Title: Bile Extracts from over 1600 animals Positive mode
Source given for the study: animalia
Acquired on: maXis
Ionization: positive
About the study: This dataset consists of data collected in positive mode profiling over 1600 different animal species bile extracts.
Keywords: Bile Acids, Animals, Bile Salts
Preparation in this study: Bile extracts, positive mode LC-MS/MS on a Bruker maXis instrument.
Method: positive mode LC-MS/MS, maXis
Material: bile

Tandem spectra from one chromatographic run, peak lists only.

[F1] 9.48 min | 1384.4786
| m/z | rel. int. |
|---|---|
| 184.0728 | 17 |
| 782.5644 | 67 |
| 783.4781 | 5 |
| 783.5710 | 29 |
| 784.5692 | 10 |
| 786.6005 | 37 |
| 787.6030 | 19 |
| 788.6158 | 4 |
| 808.4235 | 6 |
| 808.5814 | 100 |
| 809.5880 | 52 |
| 810.5844 | 17 |

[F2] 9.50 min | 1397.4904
| m/z | rel. int. |
|---|---|
| 808.5822 | 100 |
| 809.5875 | 46 |
| 810.5966 | 13 |
| 832.6011 | 4 |

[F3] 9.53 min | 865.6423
| m/z | rel. int. |
|---|---|
| 146.9538 | 5 |
| 146.9822 | 26 |
| 184.0703 | 7 |
| 603.4722 | 3 |
| 603.5532 | 9 |
| 604.5134 | 5 |
| 625.4935 | 10 |
| 723.4849 | 4 |
| 749.5107 | 16 |
| 750.4884 | 5 |
| 782.5715 | 3 |
| 801.5217 | 3 |
| 808.5844 | 25 |
| 809.5283 | 4 |
| 809.5800 | 13 |
| 810.5866 | 4 |
| 865.6343 | 100 |

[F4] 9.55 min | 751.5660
| m/z | rel. int. |
|---|---|
| 121.1101 | 1 |
| 146.9695 | 1 |
| 184.0433 | 1 |
| 184.0749 | 5 |
| 361.2687 | 1 |
| 411.2520 | 1 |
| 469.2701 | 1 |
| 469.3170 | 4 |
| 470.3140 | 1 |
| 709.5203 | 1 |
| 710.5203 | 1 |
| 751.5690 | 100 |

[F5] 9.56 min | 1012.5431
| m/z | rel. int. |
|---|---|
| 146.9831 | 23 |
| 184.0690 | 7 |
| 603.5276 | 4 |
| 625.4374 | 4 |
| 625.4927 | 15 |
| 626.5221 | 11 |
| 749.4559 | 11 |
| 749.5030 | 19 |
| 750.5057 | 16 |
| 808.4744 | 21 |
| 808.5878 | 100 |
| 809.5839 | 49 |
| 810.5819 | 12 |
| 811.6332 | 6 |
| 876.5645 | 13 |
| 877.5718 | 12 |

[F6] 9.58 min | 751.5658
| m/z | rel. int. |
|---|---|
| 164.0342 | 1 |
| 184.0719 | 3 |
| 185.0711 | 1 |
| 389.2442 | 1 |
| 411.2740 | 1 |
| 469.3113 | 4 |
| 470.2979 | 1 |
| 613.5105 | 1 |
| 709.5200 | 1 |
| 710.5260 | 1 |
| 751.5662 | 100 |

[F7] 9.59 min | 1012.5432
| m/z | rel. int. |
|---|---|
| 146.9823 | 32 |
| 603.5329 | 4 |
| 625.4514 | 5 |
| 625.5143 | 21 |
| 626.5187 | 15 |
| 749.5092 | 18 |
| 750.4247 | 4 |
| 750.5105 | 12 |
| 808.4288 | 7 |
| 808.5845 | 100 |
| 809.4021 | 4 |
| 809.4641 | 6 |
| 809.5748 | 47 |
| 810.5869 | 16 |
| 876.5856 | 5 |

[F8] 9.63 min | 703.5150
| m/z | rel. int. |
|---|---|
| 184.0771 | 3 |
| 188.1049 | 2 |
| 190.1240 | 3 |
| 217.1203 | 3 |
| 226.1262 | 5 |
| 245.1193 | 3 |
| 263.1246 | 2 |
| 286.1325 | 5 |
| 304.1566 | 10 |
| 322.1090 | 2 |
| 322.1643 | 12 |
| 323.1637 | 2 |
| 350.1536 | 5 |
| 351.1614 | 2 |
| 434.2889 | 4 |
| 435.2977 | 3 |
| 462.2500 | 2 |
| 462.2807 | 2 |
| 479.2166 | 3 |
| 479.2577 | 5 |
| 480.2710 | 3 |
| 591.3019 | 3 |
| 591.3830 | 22 |
| 592.3401 | 5 |
| 592.3905 | 17 |
| 593.3708 | 2 |
| 639.4839 | 2 |
| 703.5124 | 100 |

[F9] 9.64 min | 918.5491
| m/z | rel. int. |
|---|---|
| 97.1042 | 6 |
| 101.0836 | 5 |
| 146.9831 | 64 |
| 151.1420 | 7 |
| 184.0834 | 10 |
| 186.0892 | 6 |
| 265.2506 | 8 |
| 458.0755 | 12 |
| 576.4960 | 7 |
| 577.5149 | 11 |
| 578.5174 | 10 |
| 578.5502 | 7 |
| 599.5089 | 40 |
| 600.4811 | 12 |
| 600.5247 | 9 |
| 721.4577 | 7 |
| 723.4906 | 34 |
| 724.4448 | 8 |
| 724.4927 | 14 |
| 725.5038 | 7 |
| 782.5701 | 100 |
| 783.4858 | 15 |
| 783.5678 | 30 |
| 784.5959 | 8 |
| 808.4887 | 6 |
| 808.5867 | 11 |
| 850.5538 | 8 |

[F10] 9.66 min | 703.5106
| m/z | rel. int. |
|---|---|
| 121.1029 | 1 |
| 190.1256 | 2 |
| 191.1273 | 2 |
| 236.1447 | 1 |
| 286.0913 | 1 |
| 286.1414 | 3 |
| 287.1443 | 2 |
| 304.1467 | 3 |
| 305.1596 | 1 |
| 322.1646 | 5 |
| 350.1503 | 3 |
| 352.1657 | 2 |
| 367.1313 | 1 |
| 424.1868 | 2 |
| 434.2803 | 3 |
| 435.2597 | 2 |
| 462.2969 | 4 |
| 479.1549 | 2 |
| 479.2621 | 11 |
| 480.2383 | 2 |
| 591.2675 | 2 |
| 591.3912 | 19 |
| 592.3950 | 9 |
| 593.3761 | 2 |
| 703.5120 | 100 |

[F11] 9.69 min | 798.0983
| m/z | rel. int. |
|---|---|
| 146.9820 | 17 |
| 184.0732 | 100 |
| 185.0761 | 8 |
| 599.4944 | 5 |
| 625.5131 | 14 |
| 723.4893 | 6 |
| 749.5101 | 20 |
| 750.5075 | 7 |
| 782.5628 | 16 |
| 783.5713 | 8 |
| 786.6007 | 16 |
| 787.6088 | 8 |

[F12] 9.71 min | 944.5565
| m/z | rel. int. |
|---|---|
| 146.9806 | 41 |
| 603.5352 | 18 |
| 604.5413 | 6 |
| 625.4280 | 6 |
| 625.5159 | 42 |
| 626.4518 | 6 |
| 626.5141 | 17 |
| 627.5267 | 6 |
| 749.5061 | 41 |
| 750.5133 | 23 |
| 751.5197 | 6 |
| 808.4180 | 5 |
| 808.5775 | 100 |
| 809.4957 | 8 |
| 809.5841 | 51 |
| 810.5804 | 9 |

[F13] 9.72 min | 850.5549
| m/z | rel. int. |
|---|---|
| 146.9812 | 82 |
| 164.9919 | 8 |
| 184.0706 | 10 |
| 577.5228 | 23 |
| 578.5182 | 7 |
| 597.4699 | 6 |
| 599.4102 | 7 |
| 599.5015 | 31 |
| 600.4943 | 19 |
| 601.4982 | 6 |
| 723.4958 | 41 |
| 724.5043 | 20 |
| 725.4953 | 5 |
| 782.4046 | 5 |
| 782.5653 | 100 |
| 783.4629 | 6 |
| 783.5706 | 38 |
| 785.5660 | 6 |

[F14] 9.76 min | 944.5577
| m/z | rel. int. |
|---|---|
| 146.9799 | 55 |
| 603.5283 | 15 |
| 604.5098 | 5 |
| 625.5155 | 43 |
| 626.5192 | 17 |
| 627.5312 | 5 |
| 749.3910 | 7 |
| 749.5062 | 41 |
| 750.5067 | 26 |
| 751.5160 | 8 |
| 808.4492 | 9 |
| 808.5811 | 100 |
| 809.4433 | 4 |
| 809.5842 | 52 |
| 810.5925 | 12 |
| 811.6074 | 4 |
| 876.5841 | 4 |

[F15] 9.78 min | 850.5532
| m/z | rel. int. |
|---|---|
| 146.9829 | 91 |
| 147.9865 | 7 |
| 165.0002 | 5 |
| 184.0756 | 7 |
| 577.5215 | 29 |
| 578.4636 | 5 |
| 578.5093 | 9 |
| 597.4754 | 5 |
| 599.5002 | 55 |
| 600.5026 | 27 |
| 721.4877 | 4 |
| 723.4921 | 57 |
| 724.4104 | 5 |
| 724.4958 | 20 |
| 725.4829 | 6 |
| 782.3545 | 5 |
| 782.5644 | 100 |
| 783.4203 | 4 |
| 783.4700 | 6 |
| 783.5229 | 12 |
| 783.5767 | 35 |
| 784.4894 | 4 |
| 784.5645 | 9 |

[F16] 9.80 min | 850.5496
| m/z | rel. int. |
|---|---|
| 146.9807 | 75 |
| 164.9936 | 4 |
| 184.0741 | 9 |
| 467.2353 | 5 |
| 577.5107 | 23 |
| 578.5242 | 11 |
| 579.5443 | 4 |
| 599.4968 | 49 |
| 600.4464 | 4 |
| 600.5024 | 23 |
| 601.4711 | 6 |
| 601.5246 | 4 |
| 723.3260 | 4 |
| 723.4954 | 41 |
| 724.4996 | 22 |
| 725.4861 | 5 |
| 780.5543 | 6 |
| 782.4673 | 11 |
| 782.5659 | 100 |
| 783.4426 | 4 |
| 783.5689 | 45 |
| 784.5709 | 10 |

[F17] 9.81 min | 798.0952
| m/z | rel. int. |
|---|---|
| 146.9811 | 23 |
| 184.0730 | 100 |
| 185.0766 | 6 |
| 599.4987 | 7 |
| 603.5342 | 4 |
| 625.5134 | 12 |
| 723.4874 | 9 |
| 749.5063 | 20 |
| 750.5140 | 7 |
| 782.5635 | 19 |
| 783.5667 | 9 |
| 786.5990 | 16 |
| 787.5967 | 9 |

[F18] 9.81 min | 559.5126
| m/z | rel. int. |
|---|---|
| 558.0264 | 3 |
| 559.1091 | 2 |
| 559.3292 | 2 |
| 559.3846 | 10 |
| 559.5064 | 100 |

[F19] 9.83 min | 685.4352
| m/z | rel. int. |
|---|---|
| 683.5417 | 1 |
| 685.4313 | 100 |

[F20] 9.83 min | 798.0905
| m/z | rel. int. |
|---|---|
| 146.9824 | 24 |
| 184.0721 | 100 |
| 185.0766 | 9 |
| 599.4985 | 5 |
| 625.5140 | 13 |
| 626.5159 | 6 |
| 723.4841 | 5 |
| 724.4910 | 5 |
| 749.5096 | 17 |
| 750.5129 | 6 |
| 782.5694 | 21 |
| 783.5739 | 9 |
| 786.5980 | 18 |
| 787.6129 | 8 |

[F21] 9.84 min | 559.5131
| m/z | rel. int. |
|---|---|
| 559.3848 | 12 |
| 559.5148 | 100 |

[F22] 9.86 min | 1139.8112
| m/z | rel. int. |
|---|---|
| 749.4744 | 6 |
| 749.5165 | 9 |
| 782.5071 | 4 |
| 782.5457 | 8 |
| 786.6022 | 9 |
| 808.4554 | 7 |
| 808.5727 | 100 |
| 809.4878 | 5 |
| 809.5894 | 46 |
| 810.5166 | 7 |
| 810.5884 | 17 |
| 833.5575 | 4 |
| 833.5980 | 7 |
| 876.5394 | 5 |
| 876.6042 | 4 |
| 1139.8098 | 42 |

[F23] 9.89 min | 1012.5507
| m/z | rel. int. |
|---|---|
| 146.9798 | 35 |
| 603.5352 | 11 |
| 625.5140 | 19 |
| 626.5265 | 12 |
| 627.5165 | 6 |
| 749.3943 | 7 |
| 749.5138 | 35 |
| 750.4503 | 4 |
| 750.5075 | 15 |
| 751.5068 | 6 |
| 808.3987 | 5 |
| 808.4429 | 6 |
| 808.5825 | 100 |
| 809.5861 | 51 |
| 810.4849 | 4 |
| 810.6002 | 14 |
| 876.4943 | 4 |
| 876.5601 | 8 |
| 877.5569 | 7 |

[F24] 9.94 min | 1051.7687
| m/z | rel. int. |
|---|---|
| 146.9790 | 10 |
| 164.9728 | 4 |
| 184.0631 | 5 |
| 310.2893 | 4 |
| 423.1953 | 4 |
| 599.4730 | 4 |
| 723.4867 | 7 |
| 724.4797 | 4 |
| 725.4728 | 5 |
| 749.4979 | 4 |
| 750.5511 | 4 |
| 781.5253 | 4 |
| 782.5733 | 27 |
| 783.5743 | 14 |
| 808.5044 | 5 |
| 808.5777 | 12 |
| 809.5087 | 4 |
| 809.5573 | 8 |
| 1051.7722 | 100 |

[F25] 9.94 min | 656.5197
| m/z | rel. int. |
|---|---|
| 588.4119 | 9 |
| 588.5251 | 100 |
| 589.4781 | 12 |
| 589.5309 | 41 |
| 590.5513 | 8 |

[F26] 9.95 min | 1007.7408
| m/z | rel. int. |
|---|---|
| 146.9839 | 4 |
| 307.2612 | 1 |
| 315.0656 | 1 |
| 335.1507 | 1 |
| 359.1156 | 1 |
| 377.1159 | 2 |
| 395.1083 | 1 |
| 451.2042 | 1 |
| 603.5291 | 2 |
| 625.4276 | 1 |
| 625.4778 | 2 |
| 625.5178 | 5 |
| 749.5159 | 8 |
| 750.4269 | 1 |
| 750.4742 | 2 |
| 750.5176 | 4 |
| 808.5879 | 22 |
| 809.5823 | 6 |
| 810.5861 | 2 |
| 811.5687 | 1 |
| 876.5571 | 1 |
| 1003.5859 | 2 |
| 1003.6732 | 2 |
| 1004.6141 | 2 |
| 1004.6662 | 2 |
| 1004.7133 | 3 |
| 1005.6954 | 3 |
| 1007.7441 | 100 |

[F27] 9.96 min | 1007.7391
| m/z | rel. int. |
|---|---|
| 146.9806 | 6 |
| 164.9895 | 2 |
| 184.0743 | 1 |
| 307.2678 | 1 |
| 309.2632 | 2 |
| 310.2930 | 1 |
| 603.5375 | 2 |
| 625.4113 | 1 |
| 625.5137 | 6 |
| 626.5154 | 2 |
| 627.5276 | 1 |
| 749.5124 | 11 |
| 750.4553 | 1 |
| 750.5007 | 3 |
| 750.5389 | 2 |
| 751.5388 | 1 |
| 782.5627 | 2 |
| 783.5743 | 1 |
| 801.5685 | 1 |
| 808.5792 | 25 |
| 809.5938 | 5 |
| 810.5706 | 1 |
| 876.5712 | 2 |
| 1003.6855 | 2 |
| 1004.6725 | 1 |
| 1005.6595 | 1 |
| 1005.7089 | 1 |
| 1007.7413 | 100 |

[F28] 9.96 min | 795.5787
| m/z | rel. int. |
|---|---|
| 146.9814 | 19 |
| 184.0731 | 100 |
| 185.0731 | 7 |
| 599.5012 | 6 |
| 603.5277 | 6 |
| 625.5175 | 13 |
| 626.5226 | 5 |
| 723.4874 | 9 |
| 724.4936 | 4 |
| 749.5153 | 16 |
| 750.5179 | 10 |
| 782.5692 | 33 |
| 783.5611 | 14 |
| 786.6025 | 17 |
| 787.6006 | 5 |

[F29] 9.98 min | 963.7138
| m/z | rel. int. |
|---|---|
| 95.0890 | 1 |
| 146.9813 | 3 |
| 164.9669 | 1 |
| 184.0739 | 1 |
| 302.3199 | 1 |
| 307.2601 | 1 |
| 308.2574 | 1 |
| 310.2721 | 1 |
| 603.5282 | 1 |
| 625.4839 | 1 |
| 626.5126 | 1 |
| 627.5297 | 1 |
| 649.4828 | 1 |
| 723.4961 | 1 |
| 749.4534 | 1 |
| 749.5046 | 1 |
| 750.5038 | 1 |
| 751.5134 | 1 |
| 773.4893 | 1 |
| 782.5480 | 2 |
| 783.5893 | 1 |
| 808.5007 | 1 |
| 808.5788 | 4 |
| 809.5500 | 1 |
| 809.5883 | 1 |
| 832.5220 | 1 |
| 832.5740 | 1 |
| 963.7097 | 100 |

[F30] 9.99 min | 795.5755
| m/z | rel. int. |
|---|---|
| 146.9814 | 26 |
| 184.0730 | 100 |
| 185.0751 | 5 |
| 599.5009 | 6 |
| 625.5178 | 15 |
| 626.5183 | 7 |
| 723.4906 | 10 |
| 724.4881 | 5 |
| 749.5143 | 16 |
| 750.5153 | 8 |
| 782.5685 | 23 |
| 783.5731 | 11 |
| 786.5975 | 14 |
| 787.5908 | 6 |

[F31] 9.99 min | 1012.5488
| m/z | rel. int. |
|---|---|
| 146.9801 | 8 |
| 625.5237 | 12 |
| 626.5200 | 8 |
| 749.5063 | 23 |
| 750.4845 | 10 |
| 808.5836 | 100 |
| 809.5845 | 44 |
| 810.5977 | 16 |
| 876.5597 | 4 |
| 1007.7501 | 6 |
| 1008.7467 | 18 |
| 1009.7164 | 7 |

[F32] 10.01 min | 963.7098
| m/z | rel. int. |
|---|---|
| 95.0769 | 1 |
| 146.9845 | 4 |
| 184.0587 | 2 |
| 310.2765 | 2 |
| 599.4917 | 2 |
| 603.5230 | 3 |
| 625.5176 | 2 |
| 649.4875 | 1 |
| 649.5386 | 1 |
| 723.4811 | 2 |
| 749.4313 | 1 |
| 749.5000 | 4 |
| 750.4944 | 3 |
| 757.5595 | 1 |
| 773.4828 | 3 |
| 782.3290 | 1 |
| 782.5677 | 5 |
| 783.5364 | 1 |
| 783.5853 | 2 |
| 784.5822 | 1 |
| 808.4777 | 2 |
| 808.5774 | 9 |
| 809.5526 | 4 |
| 809.5860 | 5 |
| 810.5778 | 1 |
| 832.5790 | 4 |
| 833.5312 | 2 |
| 963.7084 | 100 |

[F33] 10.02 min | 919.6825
| m/z | rel. int. |
|---|---|
| 146.9809 | 14 |
| 164.9959 | 2 |
| 311.1173 | 2 |
| 333.1099 | 2 |
| 351.1009 | 4 |
| 478.3016 | 1 |
| 577.5153 | 4 |
| 578.5284 | 2 |
| 599.4225 | 2 |
| 599.4962 | 8 |
| 600.5079 | 3 |
| 723.4844 | 13 |
| 724.4907 | 5 |
| 782.3790 | 1 |
| 782.5670 | 24 |
| 783.5700 | 13 |
| 784.4944 | 2 |
| 784.5741 | 4 |
| 808.5439 | 3 |
| 808.5780 | 3 |
| 809.5946 | 2 |
| 810.6131 | 2 |
| 832.5207 | 1 |
| 857.6153 | 2 |
| 858.5791 | 1 |
| 859.6082 | 1 |
| 917.6246 | 8 |
| 919.6843 | 100 |

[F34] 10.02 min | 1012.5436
| m/z | rel. int. |
|---|---|
| 146.9825 | 18 |
| 603.5178 | 8 |
| 625.5145 | 13 |
| 626.5244 | 9 |
| 749.5065 | 30 |
| 750.5112 | 15 |
| 808.5812 | 100 |
| 809.5911 | 41 |
| 810.5904 | 14 |
| 876.5646 | 5 |
| 876.5973 | 5 |
| 1008.7202 | 9 |
| 1008.7546 | 8 |
| 1009.7490 | 4 |

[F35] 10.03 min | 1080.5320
| m/z | rel. int. |
|---|---|
| 146.9863 | 9 |
| 603.5271 | 4 |
| 625.5114 | 15 |
| 626.5219 | 10 |
| 749.4282 | 5 |
| 749.5216 | 22 |
| 750.5209 | 10 |
| 751.4925 | 6 |
| 782.5054 | 6 |
| 782.5820 | 13 |
| 783.5906 | 5 |
| 808.4252 | 9 |
| 808.5873 | 100 |
| 809.5958 | 43 |
| 810.5944 | 20 |
| 876.4957 | 4 |
| 876.5743 | 9 |

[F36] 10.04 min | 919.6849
| m/z | rel. int. |
|---|---|
| 146.9797 | 12 |
| 164.9864 | 1 |
| 305.1054 | 2 |
| 311.1175 | 1 |
| 333.0966 | 1 |
| 351.1089 | 3 |
| 467.2470 | 1 |
| 577.5239 | 3 |
| 578.5037 | 2 |
| 599.4899 | 5 |
| 600.4897 | 2 |
| 600.5293 | 2 |
| 723.4854 | 8 |
| 724.5034 | 5 |
| 725.5150 | 1 |
| 749.5275 | 1 |
| 780.5479 | 1 |
| 782.4223 | 1 |
| 782.4734 | 3 |
| 782.5647 | 21 |
| 783.4213 | 1 |
| 783.5659 | 8 |
| 784.5793 | 3 |
| 785.5706 | 2 |
| 808.5754 | 2 |
| 857.6080 | 1 |
| 917.6278 | 8 |
| 919.6814 | 100 |

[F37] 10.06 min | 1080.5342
| m/z | rel. int. |
|---|---|
| 146.9818 | 15 |
| 184.0738 | 8 |
| 603.5458 | 7 |
| 625.5132 | 17 |
| 626.5282 | 7 |
| 749.5053 | 29 |
| 750.4727 | 5 |
| 750.5299 | 15 |
| 782.5753 | 15 |
| 783.5683 | 6 |
| 784.5706 | 4 |
| 808.4287 | 7 |
| 808.5804 | 100 |
| 809.5792 | 43 |
| 810.6014 | 16 |
| 876.5482 | 7 |
| 876.5962 | 4 |
| 877.5804 | 6 |

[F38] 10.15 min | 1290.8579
| m/z | rel. int. |
|---|---|
| 749.4772 | 8 |
| 750.4891 | 6 |
| 780.5623 | 5 |
| 782.4573 | 5 |
| 782.5600 | 62 |
| 783.5225 | 12 |
| 783.5788 | 18 |
| 784.5565 | 8 |
| 806.5347 | 5 |
| 808.3765 | 7 |
| 808.4629 | 11 |
| 808.5832 | 100 |
| 809.4687 | 15 |
| 809.5831 | 42 |
| 810.4913 | 8 |
| 810.5878 | 11 |
| 811.6061 | 5 |
| 832.5872 | 13 |
| 850.4554 | 10 |
| 850.5320 | 15 |
| 851.4351 | 5 |
| 876.5834 | 24 |
| 877.5709 | 16 |
| 878.5840 | 5 |
| 919.5655 | 7 |
| 1013.5519 | 5 |

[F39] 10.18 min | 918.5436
| m/z | rel. int. |
|---|---|
| 146.9571 | 14 |
| 146.9826 | 68 |
| 164.9936 | 11 |
| 312.1163 | 6 |
| 441.2211 | 6 |
| 577.5076 | 13 |
| 578.5253 | 7 |
| 597.4682 | 6 |
| 599.4980 | 59 |
| 600.4803 | 11 |
| 625.5211 | 8 |
| 723.3836 | 6 |
| 723.4838 | 53 |
| 724.4973 | 29 |
| 725.4926 | 11 |
| 749.5026 | 13 |
| 750.4830 | 6 |
| 781.5646 | 9 |
| 782.3920 | 7 |
| 782.4559 | 13 |
| 782.5677 | 100 |
| 783.5770 | 58 |
| 784.5684 | 20 |
| 785.5730 | 9 |
| 808.5773 | 11 |
| 809.6147 | 16 |
| 833.5598 | 5 |
| 858.6279 | 5 |

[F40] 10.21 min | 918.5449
| m/z | rel. int. |
|---|---|
| 146.9815 | 66 |
| 164.9803 | 6 |
| 184.0763 | 11 |
| 226.9460 | 6 |
| 351.1246 | 5 |
| 467.2420 | 7 |
| 575.5156 | 6 |
| 577.5139 | 14 |
| 578.4915 | 9 |
| 599.4974 | 38 |
| 600.4794 | 12 |
| 600.5074 | 15 |
| 723.3599 | 6 |
| 723.4995 | 43 |
| 724.4841 | 24 |
| 725.5192 | 5 |
| 749.5002 | 9 |
| 750.5363 | 6 |
| 780.5044 | 5 |
| 782.4274 | 10 |
| 782.5750 | 100 |
| 783.5624 | 45 |
| 784.4474 | 5 |
| 784.5478 | 12 |
| 784.5919 | 12 |
| 785.6008 | 5 |
| 808.5827 | 15 |
| 848.5554 | 5 |

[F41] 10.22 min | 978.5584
| m/z | rel. int. |
|---|---|
| 184.0729 | 6 |
| 625.4724 | 4 |
| 749.5171 | 11 |
| 750.5240 | 7 |
| 782.5705 | 21 |
| 783.5718 | 14 |
| 808.4080 | 5 |
| 808.4797 | 10 |
| 808.5830 | 100 |
| 809.4089 | 7 |
| 809.5180 | 17 |
| 809.5839 | 40 |
| 810.5664 | 11 |
| 810.6124 | 20 |
| 811.5970 | 5 |
| 812.6053 | 4 |
| 832.5340 | 6 |
| 833.5234 | 5 |
| 833.5998 | 4 |
| 876.5129 | 4 |
| 876.5812 | 16 |
| 877.6039 | 4 |

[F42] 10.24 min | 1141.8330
| m/z | rel. int. |
|---|---|
| 184.0707 | 7 |
| 309.2728 | 8 |
| 626.4854 | 6 |
| 749.4995 | 7 |
| 750.5147 | 12 |
| 783.5558 | 15 |
| 808.4842 | 8 |
| 808.5677 | 45 |
| 809.5831 | 30 |
| 810.5903 | 6 |
| 1141.8448 | 100 |

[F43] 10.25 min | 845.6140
| m/z | rel. int. |
|---|---|
| 146.9815 | 44 |
| 184.0751 | 13 |
| 207.1044 | 7 |
| 235.1015 | 6 |
| 251.0892 | 5 |
| 265.2562 | 6 |
| 279.0890 | 10 |
| 297.0941 | 22 |
| 577.4813 | 5 |
| 625.5061 | 8 |
| 626.5339 | 5 |
| 673.4591 | 7 |
| 674.4801 | 6 |
| 723.5009 | 13 |
| 733.4840 | 8 |
| 749.4755 | 5 |
| 780.5272 | 7 |
| 782.5624 | 23 |
| 785.5851 | 14 |
| 786.6053 | 7 |
| 808.5407 | 13 |
| 808.6022 | 12 |
| 809.5909 | 10 |
| 810.5858 | 5 |
| 842.6405 | 10 |
| 843.5848 | 6 |
| 843.6581 | 12 |
| 845.6122 | 100 |

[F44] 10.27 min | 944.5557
| m/z | rel. int. |
|---|---|
| 146.9818 | 48 |
| 603.5325 | 11 |
| 604.5338 | 4 |
| 625.5157 | 32 |
| 626.5198 | 17 |
| 749.5093 | 37 |
| 750.5081 | 20 |
| 751.5133 | 7 |
| 808.4141 | 5 |
| 808.5806 | 100 |
| 809.5852 | 47 |
| 810.5872 | 13 |

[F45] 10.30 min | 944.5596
| m/z | rel. int. |
|---|---|
| 146.9818 | 44 |
| 164.9957 | 5 |
| 603.5324 | 14 |
| 604.5371 | 6 |
| 625.5170 | 39 |
| 626.5184 | 20 |
| 749.5096 | 44 |
| 750.5053 | 19 |
| 751.5261 | 6 |
| 808.5817 | 100 |
| 809.5888 | 48 |
| 810.5863 | 12 |

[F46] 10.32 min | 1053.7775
| m/z | rel. int. |
|---|---|
| 146.9756 | 2 |
| 309.2808 | 5 |
| 310.2870 | 3 |
| 577.4959 | 1 |
| 599.4875 | 2 |
| 600.5105 | 2 |
| 604.5353 | 1 |
| 625.4695 | 2 |
| 625.5236 | 2 |
| 723.4989 | 4 |
| 724.4892 | 1 |
| 749.4962 | 1 |
| 750.4955 | 2 |
| 780.5223 | 1 |
| 781.5079 | 1 |
| 782.4745 | 1 |
| 782.5624 | 21 |
| 783.4768 | 1 |
| 783.5663 | 6 |
| 808.4728 | 3 |
| 808.5886 | 6 |
| 809.4847 | 2 |
| 809.5781 | 2 |
| 809.6087 | 2 |
| 832.5826 | 1 |
| 983.6769 | 1 |
| 983.7316 | 2 |
| 1053.7799 | 100 |

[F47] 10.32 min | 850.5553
| m/z | rel. int. |
|---|---|
| 146.9820 | 87 |
| 147.9832 | 6 |
| 164.9888 | 5 |
| 279.0729 | 4 |
| 280.0937 | 5 |
| 297.0984 | 6 |
| 467.2472 | 5 |
| 577.5212 | 27 |
| 578.5231 | 12 |
| 597.4750 | 4 |
| 599.4257 | 10 |
| 599.5048 | 60 |
| 600.4342 | 7 |
| 600.5068 | 28 |
| 601.5032 | 6 |
| 721.4860 | 5 |
| 723.4952 | 54 |
| 724.4965 | 25 |
| 725.4896 | 5 |
| 780.5471 | 6 |
| 782.3848 | 4 |
| 782.5660 | 100 |
| 783.5686 | 48 |
| 784.5695 | 13 |
| 785.5784 | 5 |
| 846.6165 | 15 |
| 847.6068 | 10 |

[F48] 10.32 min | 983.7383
| m/z | rel. int. |
|---|---|
| 146.9831 | 5 |
| 226.9426 | 2 |
| 284.2659 | 3 |
| 467.2610 | 2 |
| 577.5016 | 2 |
| 599.4918 | 8 |
| 600.5139 | 3 |
| 625.5413 | 3 |
| 626.5218 | 3 |
| 723.5027 | 6 |
| 724.5012 | 5 |
| 749.4509 | 2 |
| 749.5114 | 5 |
| 750.5262 | 3 |
| 773.4903 | 2 |
| 782.3911 | 3 |
| 782.4464 | 3 |
| 782.5689 | 30 |
| 783.5664 | 11 |
| 784.5622 | 2 |
| 808.4928 | 3 |
| 808.5859 | 13 |
| 809.5813 | 8 |
| 809.6606 | 2 |
| 810.5837 | 3 |
| 811.5928 | 2 |
| 850.5341 | 3 |
| 983.7395 | 100 |

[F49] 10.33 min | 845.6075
| m/z | rel. int. |
|---|---|
| 146.9829 | 26 |
| 164.9928 | 6 |
| 184.0719 | 19 |
| 235.0890 | 5 |
| 251.0891 | 6 |
| 261.0753 | 5 |
| 279.0810 | 13 |
| 280.0849 | 4 |
| 297.0932 | 26 |
| 298.0944 | 11 |
| 599.5039 | 7 |
| 625.5073 | 11 |
| 626.5314 | 10 |
| 673.4692 | 5 |
| 723.5042 | 8 |
| 733.4783 | 9 |
| 734.4977 | 4 |
| 749.5099 | 9 |
| 750.5187 | 4 |
| 782.5792 | 18 |
| 783.5481 | 4 |
| 785.5853 | 10 |
| 786.5983 | 6 |
| 808.5873 | 10 |
| 809.5770 | 7 |
| 842.6490 | 12 |
| 843.6404 | 7 |
| 845.6114 | 100 |

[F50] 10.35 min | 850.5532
| m/z | rel. int. |
|---|---|
| 146.9423 | 8 |
| 146.9812 | 69 |
| 164.9942 | 9 |
| 184.0710 | 7 |
| 188.0090 | 4 |
| 239.2373 | 4 |
| 279.0815 | 5 |
| 297.0919 | 6 |
| 298.0969 | 7 |
| 577.5159 | 25 |
| 578.5287 | 8 |
| 597.4747 | 5 |
| 599.5013 | 52 |
| 600.5030 | 21 |
| 723.4937 | 65 |
| 724.4930 | 26 |
| 725.5059 | 6 |
| 780.5141 | 8 |
| 781.5529 | 5 |
| 782.3867 | 4 |
| 782.5663 | 100 |
| 783.4653 | 4 |
| 783.5737 | 58 |
| 784.5784 | 8 |
| 846.6076 | 17 |
| 847.5168 | 4 |
| 847.5996 | 9 |

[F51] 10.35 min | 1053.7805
| m/z | rel. int. |
|---|---|
| 146.9778 | 9 |
| 184.0753 | 4 |
| 226.9513 | 4 |
| 309.2808 | 4 |
| 310.2670 | 6 |
| 599.4717 | 3 |
| 599.4980 | 4 |
| 599.5374 | 5 |
| 625.5019 | 4 |
| 626.5190 | 3 |
| 679.5706 | 3 |
| 723.4210 | 3 |
| 723.4895 | 7 |
| 724.5212 | 6 |
| 749.5037 | 6 |
| 773.5054 | 6 |
| 780.5468 | 3 |
| 782.4047 | 4 |
| 782.5659 | 34 |
| 783.3906 | 3 |
| 783.5728 | 19 |
| 808.5807 | 18 |
| 809.5886 | 9 |
| 832.5834 | 6 |
| 851.5545 | 3 |
| 1053.7780 | 100 |
